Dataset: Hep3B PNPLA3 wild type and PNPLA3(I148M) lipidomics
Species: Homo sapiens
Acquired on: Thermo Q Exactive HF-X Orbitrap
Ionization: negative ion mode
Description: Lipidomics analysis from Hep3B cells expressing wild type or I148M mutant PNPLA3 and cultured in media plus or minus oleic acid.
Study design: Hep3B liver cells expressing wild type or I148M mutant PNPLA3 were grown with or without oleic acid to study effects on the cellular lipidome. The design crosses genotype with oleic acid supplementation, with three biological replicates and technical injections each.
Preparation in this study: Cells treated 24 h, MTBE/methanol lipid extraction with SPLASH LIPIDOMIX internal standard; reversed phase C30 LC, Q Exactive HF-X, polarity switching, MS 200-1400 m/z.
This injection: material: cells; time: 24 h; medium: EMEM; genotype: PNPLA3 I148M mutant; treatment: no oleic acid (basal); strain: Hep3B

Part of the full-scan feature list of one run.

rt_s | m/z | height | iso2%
769 | 817.5780 | 1.3e5 | -
770 | 811.2722 | 2.3e5 | -
770 | 748.4730 | 2.0e5 | -
770 | 1075.8833 | 1.9e5 | -
770 | 878.5137 | 1.8e5 | -
770 | 736.6766 | 1.6e5 | -
770 | 827.5659 | 1.3e5 | -
770 | 722.1520 | 1.1e5 | -
770 | 339.1998 | 1.1e5 | -
771 | 742.9098 | 2.5e5 | -
771 | 1615.1691 | 2.2e5 | -
771 | 439.4156 | 2.1e5 | -
771 | 872.4987 | 2.1e5 | -
771 | 582.5297 | 2.1e5 | -
771 | 804.1804 | 1.4e5 | -
771 | 1641.1866 | 9.6e4 | -
772 | 1571.1076 | 1.6e5 | -
772 | 866.5829 | 1.6e5 | -
772 | 206.9723 | 1.0e5 | -
773 | 1614.1668 | 2.1e5 | -
774 | 860.5427 | 2.5e5 | -
774 | 1045.8604 | 1.6e5 | -
775 | 736.5294 | 2.0e5 | -
775 | 481.4629 | 2.0e5 | -
776 | 709.6467 | 3.1e5 | -
776 | 1501.1039 | 2.1e5 | -
777 | 1044.8570 | 2.6e5 | -
777 | 481.3323 | 1.8e5 | -
778 | 768.4636 | 3.1e5 | -
778 | 325.1843 | 2.4e5 | -
778 | 829.5372 | 2.3e5 | -
778 | 649.5142 | 1.9e5 | -
778 | 303.2328 | 2.4e5 | -
778 | 915.5921 | 2.1e5 | -
779 | 1500.0984 | 2.9e5 | -
780 | 903.5162 | 2.0e5 | -
780 | 710.6505 | 1.4e5 | -
781 | 913.5813 | 3.5e5 | -
781 | 311.1687 | 2.4e5 | -
781 | 701.5848 | 2.1e5 | -
781 | 473.2822 | 1.5e5 | -
782 | 664.5150 | 2.4e5 | -
782 | 1543.0951 | 1.5e5 | -
783 | 784.5120 | 1.7e5 | -
783 | 652.5131 | 1.5e5 | -
783 | 719.5342 | 1.2e5 | -
783 | 964.4868 | 1.2e5 | -
783 | 1076.8885 | 1.2e5 | -
783 | 716.5610 | 9.2e4 | -
783 | 1620.1198 | 8.6e4 | -
784 | 846.5484 | 1.6e5 | -
784 | 804.6642 | 1.4e5 | -
784 | 808.5887 | 1.3e5 | -
784 | 970.5028 | 7.2e4 | -
784 | 922.5172 | 6.6e4 | -
785 | 1327.8110 | 1.7e5 | -
785 | 704.5238 | 1.3e5 | -
785 | 474.2863 | 4.9e4 | -
786 | 826.5612 | 3.5e5 | -
786 | 934.5339 | 1.3e5 | -
786 | 778.6168 | 1.2e5 | -
786 | 874.5708 | 1.2e5 | -
786 | 941.5555 | 1.2e5 | -
786 | 1140.7273 | 9.5e4 | -
787 | 924.5922 | 1.4e5 | -
787 | 878.5906 | 8.8e4 | -
788 | 838.5980 | 7.5e4 | -
788 | 1555.1461 | 6.3e4 | -
788 | 817.5776 | 5.5e4 | -
789 | 777.6120 | 3.2e5 | -
789 | 940.5509 | 1.6e5 | -
789 | 1616.1836 | 1.0e5 | -
789 | 1592.1744 | 6.6e4 | -
789 | 797.9663 | 5.7e4 | -
789 | 837.6138 | 5.7e4 | -
789 | 486.9968 | 3.8e4 | -
790 | 799.6108 | 1.6e5 | -
790 | 1590.1663 | 1.1e5 | -
790 | 732.5508 | 1.0e5 | -
790 | 859.6185 | 8.0e4 | -
790 | 1596.1176 | 7.2e4 | -
790 | 313.2385 | 6.7e4 | -
790 | 440.4192 | 6.6e4 | -
790 | 850.5591 | 5.9e4 | -
790 | 230.9859 | 4.3e4 | -
790 | 681.6158 | 4.0e4 | -
790 | 207.6531 | 3.8e4 | -
791 | 843.5449 | 3.5e5 | 16
791 | 742.6014 | 1.9e5 | -
791 | 214.1346 | 1.6e5 | -
791 | 830.6852 | 1.3e5 | -
791 | 830.6650 | 7.9e4 | -
791 | 822.5644 | 5.9e4 | -
791 | 772.5769 | 5.4e4 | -
791 | 894.4887 | 5.0e4 | -
791 | 207.6482 | 4.6e4 | -
791 | 356.1439 | 3.8e4 | -
792 | 826.5013 | 1.0e5 | -
792 | 742.1519 | 9.9e4 | -
792 | 765.5276 | 7.5e4 | -
792 | 847.5843 | 7.1e4 | -
792 | 941.4887 | 6.4e4 | -
792 | 804.9942 | 5.5e4 | -
792 | 239.0923 | 4.9e4 | -
792 | 840.6130 | 4.8e4 | -
792 | 738.5097 | 3.9e4 | -
793 | 878.5141 | 3.4e5 | -
793 | 872.4978 | 2.7e5 | -
793 | 1529.1346 | 2.4e5 | -
793 | 1486.0836 | 2.4e5 | 45
793 | 1379.8423 | 2.2e5 | 46
793 | 1502.1163 | 2.0e5 | 57
793 | 742.9133 | 1.5e5 | -
793 | 736.6779 | 1.2e5 | -
793 | 830.5005 | 1.2e5 | -
793 | 748.4728 | 1.2e5 | -
793 | 960.5506 | 1.1e5 | -
793 | 946.5012 | 1.0e5 | -
793 | 666.5101 | 1.0e5 | -
793 | 751.5450 | 7.9e4 | -
793 | 1008.4733 | 6.9e4 | -
793 | 737.6717 | 6.9e4 | -
793 | 1509.0713 | 6.9e4 | -
793 | 1512.0962 | 6.3e4 | -
793 | 1570.1044 | 5.1e4 | -
793 | 329.2334 | 4.2e4 | -
793 | 856.5281 | 1.4e5 | -
793 | 854.5439 | 5.6e4 | -
793 | 1597.1201 | 5.3e4 | -
793 | 800.4974 | 5.3e4 | -
793 | 297.2434 | 4.6e4 | -
793 | 581.1383 | 4.0e4 | -
793 | 267.0100 | 3.8e4 | -
794 | 1192.7565 | 2.8e5 | 29
794 | 940.4857 | 1.3e5 | -
794 | 831.0339 | 6.5e4 | -
794 | 825.6349 | 6.2e4 | -
794 | 820.5645 | 5.0e4 | -
794 | 1221.7851 | 4.7e4 | -
794 | 944.5728 | 4.1e4 | -
794 | 1618.1905 | 4.1e4 | -
795 | 1480.8886 | 3.5e5 | 38
795 | 815.6044 | 2.3e5 | -
795 | 1591.1700 | 9.5e4 | -
795 | 869.5615 | 6.6e4 | -
795 | 1028.5370 | 6.3e4 | -
795 | 719.5382 | 5.6e4 | -
795 | 1017.8354 | 4.5e4 | -
795 | 383.3530 | 3.8e4 | -
796 | 838.5603 | 3.2e5 | -
796 | 966.5664 | 2.0e5 | 21
796 | 853.6439 | 2.0e5 | 25
796 | 803.5685 | 1.9e5 | -
796 | 834.6026 | 9.4e4 | -
796 | 823.6586 | 5.3e4 | -
797 | 800.5601 | 9.3e4 | -
797 | 879.5946 | 5.5e4 | -
797 | 945.5766 | 4.0e4 | -
797 | 269.2122 | 4.0e4 | -
798 | 915.5994 | 1.2e5 | -
798 | 840.5729 | 1.1e5 | -
798 | 958.5732 | 7.3e4 | -
798 | 841.6277 | 5.2e4 | -
798 | 764.5222 | 5.0e4 | -
798 | 1025.5560 | 4.4e4 | -
799 | 212.9788 | 2.7e5 | -
799 | 811.5796 | 1.0e5 | -
799 | 778.6389 | 7.0e4 | -
799 | 622.5418 | 6.9e4 | -
799 | 901.5858 | 5.5e4 | -
799 | 1096.5249 | 5.1e4 | -
800 | 1034.5535 | 8.4e4 | -
800 | 690.5304 | 6.4e4 | -
800 | 873.6708 | 5.3e4 | -
800 | 957.5704 | 1.3e5 | -
800 | 1102.5406 | 4.6e4 | -
801 | 862.5984 | 1.2e5 | -
801 | 842.5325 | 1.2e5 | -
801 | 1345.7961 | 8.0e4 | -
801 | 751.5355 | 4.9e4 | -
801 | 859.5838 | 4.6e4 | -
801 | 847.5499 | 4.4e4 | -
801 | 1269.7503 | 3.8e4 | -
802 | 842.5922 | 1.4e5 | -
802 | 822.5278 | 6.7e4 | -
802 | 645.4500 | 6.5e4 | -
803 | 1150.7472 | 2.2e5 | 21
803 | 877.5818 | 7.6e4 | -
805 | 1353.8253 | 3.5e5 | 27
805 | 629.4814 | 8.9e4 | -
805 | 697.4690 | 7.3e4 | -
805 | 1421.8116 | 4.9e4 | -
805 | 232.9311 | 4.7e4 | -
806 | 868.6081 | 9.0e4 | -
806 | 848.5443 | 4.6e4 | -
806 | 1035.5572 | 3.8e4 | -
808 | 1030.7053 | 2.3e5 | 23
808 | 1454.8740 | 9.7e4 | 43
808 | 1166.7416 | 7.8e4 | -
808 | 904.6200 | 1.8e5 | 82
